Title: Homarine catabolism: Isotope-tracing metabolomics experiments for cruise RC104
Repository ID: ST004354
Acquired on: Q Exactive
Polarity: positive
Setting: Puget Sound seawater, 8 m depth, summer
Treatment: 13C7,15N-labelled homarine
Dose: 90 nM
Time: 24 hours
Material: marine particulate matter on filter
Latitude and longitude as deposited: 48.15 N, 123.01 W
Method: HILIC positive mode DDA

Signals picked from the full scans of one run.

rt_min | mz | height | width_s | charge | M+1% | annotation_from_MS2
10.85 | 289.1392 | 1.0e5 | 17 | 1 | 16 |
10.87 | 176.1281 | 2.6e6 | 17 | 1 | 8 | C8H18NO3+
10.92 | 247.0576 | 2.0e6 | 23 | 1 | 7 |
10.92 | 164.0917 | 4.5e5 | 19 | 1 | 7 |
10.94 | 98.9846 | 3.8e5 | 23 | - | - |
10.94 | 140.0107 | 1.3e5 | 23 | - | - |
10.96 | 147.0764 | 1.4e5 | 23 | - | - | C5H11N2O3+
10.96 | 173.0210 | 8.2e4 | 23 | - | - | C3H10O6P+
10.98 | 159.0764 | 6.0e6 | 16 | 1 | 7 |
10.98 | 162.0760 | 6.9e5 | 24 | 1 | 12 |
10.98 | 347.1447 | 3.9e5 | 21 | 1 | 17 | Porphyra-334, C14H22N2O8 [M+H]+
10.98 | 104.0742 | 3.0e5 | 23 | - | - |
10.98 | 200.0076 | 1.4e5 | 48 | - | - |
10.98 | 192.1230 | 1.3e5 | 18 | 1 | 10 |
11.00 | 169.0932 | 3.1e6 | 24 | - | - |
11.00 | 168.0899 | 7.2e5 | 23 | - | - |
11.00 | 168.0962 | 4.5e5 | 23 | - | - |
11.00 | 176.0917 | 2.3e5 | 24 | - | - |
11.00 | 151.0827 | 1.9e5 | 23 | - | - |
11.00 | 167.0928 | 1.7e5 | 24 | - | - |
11.00 | 167.0865 | 1.6e5 | 25 | - | - |
11.00 | 122.0846 | 1.2e5 | 23 | - | - |
11.00 | 181.1084 | 9.1e4 | 23 | - | - |
11.03 | 174.0873 | 3.8e5 | 20 | 1 | 7 |
11.03 | 275.1348 | 1.1e5 | 22 | 1 | 12 |
11.07 | 252.1439 | 1.8e7 | 17 | 1 | 11 | C10H22NO6+
11.07 | 111.0920 | 4.8e5 | 43 | - | - |
11.07 | 163.1328 | 1.4e5 | 96 | - | - |
11.07 | 209.9872 | 1.0e5 | 57 | - | - |
11.07 | 175.1077 | 8.2e4 | 17 | - | - |
11.11 | 156.9840 | 2.8e5 | 64 | - | - |
11.14 | 158.9810 | 8.9e4 | 47 | - | - |
11.16 | 198.0106 | 4.5e5 | 55 | - | - |
11.16 | 182.0329 | 1.1e5 | 43 | 1 | 16 |
11.20 | 120.0657 | 4.2e5 | 22 | - | - |
11.27 | 179.0736 | 8.6e6 | 15 | 1 | 8 | C7H14O3S [M+H]+
11.27 | 117.0548 | 6.0e5 | 15 | 1 | 5 | C5H9O3+
11.27 | 193.0529 | 2.3e5 | 24 | 1 | 8 | C7H13O4S+
11.30 | 245.1131 | 4.8e6 | 15 | 1 | 10 |
11.34 | 118.0865 | 3.5e5 | 6 | 1 | 5 |
11.34 | 165.0677 | 8.5e4 | 204 | - | - |
11.37 | 90.0919 | 2.4e5 | 32 | 1 | 4 |
11.39 | 115.1232 | 1.3e5 | 966 | 1 | 8 | C6H15N2+
11.41 | 203.0526 | 2.4e5 | 18 | 1 | 8 |
11.44 | 258.1100 | 5.5e6 | 15 | 1 | 9 | C8H21NO6P+
11.44 | 90.0555 | 1.5e6 | 15 | 1 | 4 |
11.44 | 132.0768 | 1.5e6 | 15 | 1 | 5 |
11.44 | 280.0920 | 3.9e5 | 11 | 1 | 9 | C8H20NO6P [M+Na]+
11.46 | 124.0413 | 1.0e5 | 22 | 1 | 10 |
11.48 | 159.0764 | 1.5e6 | 17 | 1 | 6 | 5-hydroxyectoine, C6H10N2O3 [M+H]+
11.51 | 89.1079 | 8.4e4 | 190 | - | - |
11.53 | 209.0478 | 1.6e6 | 21 | 1 | 8 |
11.53 | 126.0221 | 1.1e6 | 21 | 1 | 2 |
11.53 | 148.0426 | 3.1e5 | 14 | 1 | 6 | C5H10NO2S+
11.53 | 303.1185 | 9.1e4 | 18 | 1 | 13 | C12H19N2O7+
11.55 | 130.0472 | 1.3e5 | 21 | - | - |
11.55 | 148.0039 | 1.2e5 | 22 | - | - |
11.67 | 282.1182 | 8.3e4 | 17 | 1 | 12 | C10H20NO8+
11.74 | 164.0668 | 7.2e5 | 202 | - | - |
11.74 | 104.1074 | 4.0e5 | 66 | - | - |
11.77 | 333.1291 | 2.5e6 | 19 | 1 | 14 |
11.77 | 120.0657 | 2.2e5 | 19 | 1 | 5 |
11.77 | 166.0645 | 9.4e4 | 45 | - | - |
11.82 | 130.0500 | 1.3e6 | 17 | 1 | 6 |
11.84 | 147.0764 | 2.0e6 | 17 | 1 | 6 | Glutamine, C5H10N2O3 [M+H]+
11.84 | 118.0865 | 3.7e5 | 5 | - | - |
11.84 | 84.0450 | 2.3e5 | 16 | 1 | 6 |
11.84 | 146.0924 | 1.3e5 | 16 | 1 | 6 |
11.84 | 153.0902 | 9.0e4 | 26 | - | - |
11.86 | 123.0405 | 9.6e5 | 202 | 1 | 13 |
11.88 | 128.9536 | 1.3e5 | 38 | - | - |
11.91 | 122.0065 | 8.2e4 | 42 | 1 | 13 |
11.96 | 137.9839 | 1.6e5 | 43 | - | - |
11.96 | 171.9594 | 8.4e4 | 43 | - | - |
11.98 | 125.0380 | 1.3e5 | 202 | - | - |
11.98 | 197.0084 | 1.2e5 | 46 | - | - |
12.03 | 133.0608 | 2.0e5 | 20 | - | - |
12.05 | 90.0555 | 2.9e5 | 16 | 1 | 3 |
12.05 | 88.0398 | 1.1e5 | 20 | - | - |
12.08 | 166.0644 | 8.6e4 | 20 | - | - |
12.13 | 118.0864 | 3.6e5 | 6 | 1 | 5 |
12.13 | 135.0475 | 1.1e5 | 6 | - | - |
12.15 | 104.0710 | 9.4e5 | 25 | 1 | 4 | gamma-Aminobutyric acid, C4H9NO2 [M+H]+
12.15 | 86.0606 | 1.2e5 | 22 | - | - |
12.15 | 87.0446 | 9.0e4 | 17 | 1 | 6 |
12.30 | 365.1053 | 3.2e5 | 69 | - | - |
12.32 | 106.0502 | 2.3e5 | 18 | 1 | 4 |
12.32 | 175.0713 | 1.6e5 | 17 | 1 | 9 |
12.34 | 216.0631 | 8.1e5 | 17 | 1 | 7 |
12.34 | 76.0400 | 1.8e5 | 17 | - | - |
12.34 | 238.0450 | 1.8e5 | 16 | 1 | 9 |
12.34 | 227.0338 | 1.7e5 | 25 | - | - |
12.34 | 308.1160 | 8.6e4 | 17 | - | - |
12.37 | 135.0667 | 2.5e5 | 18 | - | - |
12.37 | 85.0420 | 1.7e5 | 18 | - | - |
12.37 | 170.0423 | 1.2e5 | 14 | 1 | 9 |
12.37 | 192.0243 | 1.2e5 | 22 | 1 | 10 |
12.37 | 333.0603 | 8.9e4 | 18 | 1 | 20 |
12.39 | 148.0603 | 1.2e7 | 20 | 1 | 8 | glutamic acid, C5H9NO4 [M+H]+
12.39 | 130.0499 | 2.3e6 | 20 | 1 | 8 |
